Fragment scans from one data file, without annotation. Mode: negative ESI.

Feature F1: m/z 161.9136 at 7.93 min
Peak,mass/charge,RelativeIntensity
1,115.921,1000
2,161.914,243

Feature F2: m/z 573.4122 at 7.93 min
Peak,mass/charge,RelativeIntensity
1,381.174,1000
2,202.079,348
3,115.921,304
4,382.176,289
5,145.963,174
6,116.929,157
7,134.895,130
8,567.402,127
9,144.923,126
10,573.412,59
11,203.082,57
12,379.179,52
13,568.405,47
14,186.971,46
15,126.965,46
16,383.179,45
17,136.892,41
18,100.934,36
19,115.004,35
20,116.921,34

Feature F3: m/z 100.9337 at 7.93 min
Peak,mass/charge,RelativeIntensity
1,100.934,1000
2,99.926,488
3,100.926,219

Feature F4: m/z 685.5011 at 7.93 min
Peak,mass/charge,RelativeIntensity
1,685.501,1000

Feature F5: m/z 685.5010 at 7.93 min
Peak,mass/charge,RelativeIntensity
1,685.501,1000
2,202.079,349
3,203.082,52

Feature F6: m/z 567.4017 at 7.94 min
Peak,mass/charge,RelativeIntensity
1,61.988,1000
2,567.401,53
3,202.079,36

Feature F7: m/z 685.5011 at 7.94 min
Peak,mass/charge,RelativeIntensity
1,685.501,1000
2,202.079,265

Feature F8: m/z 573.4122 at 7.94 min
Peak,mass/charge,RelativeIntensity
1,61.988,1000
2,573.412,99
3,202.079,60

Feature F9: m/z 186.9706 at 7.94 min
Peak,mass/charge,RelativeIntensity
1,186.971,1000
2,95.014,604

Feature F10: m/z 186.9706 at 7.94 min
Peak,mass/charge,RelativeIntensity
1,186.971,1000
2,95.014,551

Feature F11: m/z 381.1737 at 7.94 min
Peak,mass/charge,RelativeIntensity
1,381.174,1000
2,116.929,226
3,99.926,135
4,115.921,83
5,202.079,76
6,203.082,13
7,337.187,11
8,369.174,9
9,351.163,8
10,100.934,7

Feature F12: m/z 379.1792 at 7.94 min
Peak,mass/charge,RelativeIntensity
1,379.179,1000
2,114.934,207
3,97.931,127
4,202.079,64
5,113.926,62
